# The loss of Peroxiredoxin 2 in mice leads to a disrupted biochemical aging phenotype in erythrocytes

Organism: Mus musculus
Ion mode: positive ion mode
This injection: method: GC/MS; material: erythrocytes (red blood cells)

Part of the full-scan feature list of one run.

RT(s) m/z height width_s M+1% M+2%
182 233.9 1.9e5 2 - -
182 250.5 1.4e5 2 - -
182 231.3 8.1e4 2 - -
183 233.0 1.6e5 2 - -
183 247.8 8.8e4 2 - -
184 215.7 2.2e5 1 - -
184 202.8 1.9e5 1 - -
184 211.9 7.2e4 2 - -
184 283.2 7.4e4 2 31 -
185 209.3 8.1e4 2 - -
185 220.8 7.8e4 2 - -
186 83.4 7.4e4 2 - -
186 206.6 2.2e5 2 - -
186 154.0 6.5e4 1 - -
186 184.9 1.0e5 2 - -
187 166.3 1.2e5 1 - -
187 159.4 7.4e4 2 - -
187 158.7 1.3e5 2 - -
187 66.8 9.3e4 2 - -
187 141.6 7.4e4 2 - -
187 177.0 7.7e4 3 - -
187 170.3 6.8e4 2 - -
188 142.4 1.9e5 2 - -
188 186.1 1.8e5 1 - -
188 92.8 7.8e4 1 - -
189 116.8 1.3e5 1 - -
189 80.5 7.5e4 1 - -
189 244.1 2.6e5 1 - -
189 152.1 2.2e5 2 - -
189 150.3 1.7e5 1 - -
189 245.1 1.1e5 1 - -
189 241.9 2.7e5 2 - -
189 132.7 9.3e4 2 - -
189 98.9 9.0e4 3 - -
190 98.2 9.8e4 3 - -
190 143.2 7.4e4 3 - -
190 280.6 6.8e4 1 - -
191 50.4 1.1e5 1 - -
191 144.3 7.0e4 2 - -
191 183.1 3.1e5 1 13 12
191 95.0 2.2e5 1 - -
191 182.2 1.9e5 1 - -
191 242.2 1.7e5 4 - -
191 99.3 1.6e5 1 - -
191 105.0 1.5e5 1 - -
191 150.2 1.5e5 1 - -
191 51.1 1.3e5 1 - -
191 119.0 1.3e5 2 - -
191 92.1 1.1e5 1 - -
191 102.2 1.1e5 2 - -
191 138.2 1.1e5 1 - -
191 122.9 9.3e4 1 - -
191 107.1 9.0e4 1 16 16
191 94.0 8.5e4 1 - -
191 141.2 6.6e4 1 - -
191 79.1 3.4e5 1 - -
191 117.0 3.2e5 1 - -
191 52.1 3.2e5 2 - -
191 145.0 2.8e5 2 - -
191 66.9 2.3e5 1 - -
191 137.1 2.0e5 1 - -
191 65.0 2.0e5 2 - -
191 139.1 1.5e5 1 - -
191 133.9 7.4e4 1 - -
191 96.4 7.3e4 1 - -
191 112.8 6.8e4 2 - -
191 206.4 1.3e5 2 - -
191 205.6 7.4e4 2 - -
192 93.2 8.9e4 1 - -
192 99.1 7.1e4 2 - -
193 84.3 7.8e4 1 - -
193 241.9 1.0e5 3 - -
194 119.4 9.2e4 2 - -
194 148.3 1.3e5 2 - -
194 96.1 1.3e5 4 - -
194 280.7 1.1e5 3 - -
195 68.5 1.2e5 2 - -
196 209.1 1.1e5 2 - -
197 149.1 2.2e5 2 18 -
197 117.1 2.5e5 1 - -
197 120.0 1.6e5 9 - -
197 206.1 1.1e5 2 - -
197 83.3 8.8e4 2 - -
197 157.9 7.0e4 1 - -
197 143.3 1.4e5 1 - -
197 118.2 7.5e4 1 - -
198 145.2 1.2e5 1 - -
198 142.4 9.6e4 1 - -
198 103.1 8.2e4 1 - -
198 68.1 1.3e5 1 - -
198 88.1 1.2e5 2 - -
198 114.2 1.0e5 1 - -
198 205.1 9.3e4 2 - -
198 54.1 7.8e4 2 - -
198 81.3 6.7e4 2 - -
199 204.2 2.2e5 1 - -
199 196.2 1.1e5 1 - -
199 170.2 7.4e4 1 - -
200 142.7 7.9e4 1 - -
201 283.2 9.0e4 1 - -
201 186.6 7.3e4 2 - -
201 99.0 2.1e5 2 - -
201 104.1 1.4e5 1 - -
201 142.3 1.1e5 1 - -
202 187.1 8.7e4 4 - -
202 52.0 1.6e5 1 - -
202 51.1 1.2e5 2 - -
202 119.2 7.7e4 4 - -
202 133.0 2.4e5 2 - -
202 132.1 1.2e5 1 - -
202 53.0 1.1e5 1 - -
203 112.9 9.2e4 2 - -
203 83.3 7.3e4 2 - -
203 95.1 6.6e4 2 - -
203 120.1 1.6e5 4 - -
203 170.1 1.3e5 2 14 -
203 242.2 7.6e4 1 - -
203 85.1 2.2e5 1 - -
204 84.1 1.3e5 4 - -
204 64.1 1.0e5 2 - -
204 118.6 6.8e4 3 - -
204 141.0 1.3e5 1 - -
204 99.1 1.1e5 3 - -
204 237.1 1.1e5 1 18 -
204 98.2 1.7e5 1 - -
204 155.9 9.7e4 1 - -
204 88.1 9.7e4 1 - -
204 96.5 9.6e4 2 - -
204 126.0 7.2e4 1 - -
205 114.0 2.1e5 1 - -
205 65.2 2.0e5 2 - -
205 53.0 1.8e5 1 - -
205 140.6 1.0e5 2 - -
205 67.1 1.5e5 2 - -
205 119.6 7.6e4 2 - -
205 206.5 1.4e5 1 - -
205 242.9 6.8e4 2 - -
206 146.5 2.9e5 1 - -
206 267.2 7.8e4 1 - -
207 129.1 2.2e5 2 - -
207 128.1 1.7e5 2 - -
207 128.6 2.8e5 2 - -
207 173.1 8.4e4 1 - -
209 117.3 1.0e5 1 - -
209 119.7 9.1e4 2 - -
209 205.9 6.8e4 5 - -
209 51.2 7.6e4 4 - -
209 143.0 7.0e4 3 - -
210 170.7 3.1e5 1 - -
210 128.0 1.2e5 1 - -
210 66.1 9.8e4 4 - -
210 96.7 7.0e4 3 - -
210 145.6 6.7e4 2 - -
210 121.1 6.7e4 1 - -
210 129.1 3.3e5 1 - -
210 115.1 3.3e5 1 - -
210 190.2 3.0e5 1 - -
210 132.1 2.8e5 1 - -
210 103.1 1.8e5 1 - -
210 97.0 1.4e5 2 - -
210 159.2 1.1e5 1 - -
210 128.5 9.2e4 1 - -
210 104.1 8.3e4 1 - -
210 145.2 7.7e4 2 - -
210 63.3 6.7e4 1 - -
210 237.3 1.0e5 2 - -
211 67.1 1.1e5 1 - -
211 92.7 7.4e4 2 - -
211 111.5 7.1e4 2 - -
211 111.2 1.9e5 2 - -
211 53.1 1.2e5 2 - -
211 52.1 1.1e5 1 - -
212 178.1 1.9e5 1 - -
212 151.1 2.4e5 1 16 -
212 161.9 1.7e5 1 - -
212 150.2 6.8e4 1 - -
212 187.3 8.0e4 7 - -
213 186.4 2.2e5 2 - -
213 63.0 8.7e4 2 - -
213 110.9 7.1e4 1 - -
213 169.3 1.0e5 2 - -
213 79.0 9.7e4 2 - -
213 129.2 2.6e5 1 - -
213 155.1 2.4e5 2 - -
213 88.1 1.7e5 1 - -
213 127.2 1.4e5 2 - -
213 117.1 1.4e5 1 - -
213 83.3 1.2e5 2 - -
213 82.0 1.2e5 1 - -
213 67.2 9.9e4 2 - -
214 113.3 2.3e5 1 - -
214 140.0 2.2e5 1 - -
214 53.1 2.0e5 1 - -
214 174.2 2.0e5 1 - -
214 154.6 1.4e5 2 - -
214 138.9 1.3e5 1 - -
214 153.9 1.2e5 1 - -
214 81.0 7.4e4 1 - -
214 96.1 1.2e5 2 - -
214 97.1 1.1e5 2 - -
214 95.1 6.8e4 2 - -
214 280.7 1.1e5 3 - -
215 194.2 9.3e4 1 - -
215 119.2 6.8e4 4 - -
215 91.2 8.7e4 1 - -
215 190.7 8.7e4 2 - -
216 99.7 7.9e4 2 - -
216 96.4 8.7e4 1 - -
217 146.7 3.4e5 1 - -
218 91.2 7.3e4 1 - -
218 83.2 6.8e4 1 - -
218 105.1 3.2e5 2 - -
218 120.1 2.1e5 6 16 -
218 129.1 1.4e5 1 - -
218 66.1 1.1e5 11 - -
218 206.2 9.7e4 3 - -
218 79.2 6.8e4 2 - -
218 282.3 6.5e4 1 - -
219 221.2 7.0e4 1 - -
219 205.4 8.1e4 2 - -
219 143.4 9.8e4 2 - -
219 96.0 7.8e4 3 - -
219 265.0 7.1e4 2 - -
219 70.1 2.9e5 2 - -
219 85.1 1.2e5 2 - -
219 54.1 1.1e5 3 - -
220 105.2 2.0e5 1 - -
220 104.2 6.6e4 1 - -
220 57.1 3.2e5 1 - -
220 209.2 9.6e4 2 - -
220 56.1 2.8e5 2 - -
220 99.9 2.7e5 2 - -
220 128.3 2.0e5 1 - -
220 101.1 1.2e5 1 - -
220 157.2 1.2e5 1 - -
220 102.3 1.0e5 1 - -
220 127.8 7.5e4 1 - -
220 142.4 7.3e4 3 - -
220 114.2 6.6e4 1 - -
220 116.1 3.4e5 1 - -
220 102.0 1.4e5 1 - -
220 156.3 1.0e5 1 - -
220 84.1 9.2e4 5 - -
220 98.2 8.7e4 1 - -
221 173.3 1.4e5 1 - -
221 264.8 6.8e4 2 - -
222 193.1 2.1e5 3 - -
222 249.1 2.1e5 1 - -
222 209.1 1.6e5 2 22 -
222 104.8 1.5e5 3 - -
222 177.1 1.0e5 2 16 -
222 251.2 9.7e4 2 - -
222 252.1 9.0e4 1 - -
222 208.1 2.5e5 2 - -
222 265.2 2.3e5 2 - -
222 266.2 7.7e4 1 - -
222 205.9 7.5e4 2 - -
223 175.2 1.9e5 2 - -
223 145.9 1.1e5 4 - -
223 262.3 2.3e5 1 - -
223 206.3 2.1e5 2 - -
223 131.2 1.7e5 2 - -
223 132.2 1.7e5 1 - -
223 114.9 1.3e5 1 - -
223 190.1 1.3e5 2 - -
223 117.1 1.2e5 1 - -
223 173.9 1.1e5 1 - -
223 149.1 1.0e5 2 - -
223 119.2 9.8e4 3 - -
223 176.1 9.8e4 2 - -
223 134.0 9.5e4 1 - -
223 57.2 9.0e4 2 - -
223 219.2 2.4e5 1 - -
223 59.0 2.3e5 1 - -
223 264.3 2.2e5 1 - -
223 130.8 1.3e5 2 - -
223 95.1 9.3e4 1 - -
223 217.4 6.7e4 1 - -
223 96.2 1.1e5 2 - -
223 103.1 1.0e5 1 - -
223 187.3 9.8e4 1 - -
224 146.4 1.6e5 2 - -
224 143.2 7.3e4 2 - -
226 58.1 1.8e5 2 - -
226 96.1 7.6e4 4 - -
226 189.0 7.4e4 2 - -
227 120.0 1.8e5 1 - -
227 105.3 1.1e5 2 - -
227 104.9 1.0e5 1 - -
227 146.2 1.1e5 2 - -
227 189.2 1.2e5 3 - -
227 77.9 7.3e4 3 - -
228 280.7 1.2e5 2 - -
229 145.5 7.3e4 2 - -
230 116.2 9.3e4 2 - -
230 158.3 7.1e4 1 - -
231 117.0 9.8e4 1 - -
231 283.1 7.1e4 1 - -
231 171.1 7.3e4 1 - -
232 142.1 1.2e5 1 - -
232 190.3 7.9e4 3 - -
232 206.6 2.8e5 3 - -
232 189.1 1.2e5 1 - -
233 169.1 2.8e5 1 - -
233 114.5 2.0e5 1 - -
233 198.2 1.8e5 1 - -
233 84.1 1.2e5 1 - -
233 97.2 9.9e4 1 - -
233 183.3 3.4e5 1 12 -
233 71.1 2.7e5 1 - -
233 70.1 2.7e5 2 - -
233 78.0 2.7e5 1 - -
233 55.2 1.5e5 1 - -
233 68.2 1.1e5 1 - -
233 113.5 7.3e4 1 - -
233 54.1 6.8e4 3 - -
233 96.2 1.0e5 2 - -
234 282.1 1.2e5 2 - -
234 221.2 7.1e4 2 - -
234 120.2 2.2e5 2 17 11
234 105.1 3.4e5 1 - -
234 120.0 3.1e5 2 12 8
235 119.1 9.5e4 3 - -
235 132.7 8.7e4 2 - -
235 115.7 7.8e4 2 - -
235 206.5 1.7e5 2 - -
236 96.0 9.1e4 4 - -
236 68.3 7.5e4 1 - -
236 191.4 1.5e5 2 - -
236 145.8 6.6e4 2 - -
236 281.3 1.3e5 2 - -
236 99.7 1.1e5 2 - -
237 157.1 1.7e5 1 - -
237 187.5 1.2e5 3 - -
237 157.3 1.1e5 1 - -
238 101.2 7.6e4 1 - -
239 116.3 6.9e4 4 - -
239 280.8 1.2e5 4 - -
239 68.5 7.3e4 2 - -
239 282.2 6.8e4 1 - -
240 251.0 6.5e4 2 - -
241 191.1 1.4e5 8 - -
242 280.7 9.8e4 1 - -
244 248.3 1.7e5 1 28 24
244 146.4 2.4e5 1 - -
245 150.2 2.6e5 2 - -
245 58.2 1.8e5 2 - -
245 130.2 1.0e5 1 - -
245 280.6 8.0e4 2 - -
245 173.3 3.4e5 2 - -
245 261.3 3.2e5 2 - -
245 189.1 1.8e5 2 - -
245 137.1 1.8e5 1 15 12
245 144.4 1.7e5 1 - -
245 205.1 1.7e5 1 - -
245 143.3 1.6e5 1 - -
245 265.1 1.5e5 2 - -
245 66.1 1.4e5 2 - -
245 70.0 1.3e5 3 - -
245 209.1 1.2e5 5 - -
245 122.0 1.2e5 1 - -
245 70.5 1.1e5 2 - -
245 190.1 1.0e5 2 - -
245 250.2 9.6e4 1 - -
245 87.1 8.4e4 1 - -
245 57.1 8.4e4 2 - -
245 223.5 8.3e4 2 - -
245 177.1 7.9e4 2 - -
245 196.1 7.5e4 1 - -
245 259.8 7.4e4 1 - -
245 225.2 7.3e4 1 - -
245 129.5 6.7e4 1 - -
245 76.1 3.2e5 2 - -
245 134.9 3.0e5 1 - -
245 132.1 2.9e5 1 - -
245 115.1 2.8e5 1 - -
245 224.1 2.3e5 1 - -
245 222.1 2.3e5 1 - -
245 103.0 1.9e5 1 - -
245 316.2 1.6e5 1 - -
245 99.2 1.5e5 2 - -
245 260.7 1.4e5 1 - -
245 116.1 1.4e5 1 - -
245 105.1 1.3e5 1 - -
245 206.2 1.3e5 3 - -
245 178.1 1.2e5 1 - -
245 56.9 1.2e5 2 - -
245 134.1 9.6e4 1 - -
245 63.1 9.0e4 1 - -
245 121.0 8.6e4 1 - -
245 136.3 8.5e4 2 - -
245 167.2 8.4e4 1 - -
245 81.0 8.3e4 1 - -
245 85.3 6.6e4 2 - -
245 257.3 6.6e4 1 - -
245 177.3 7.3e4 1 - -
245 155.4 7.1e4 2 - -
245 246.2 6.7e4 1 - -
247 132.9 9.2e4 2 - -
247 56.1 1.9e5 1 - -
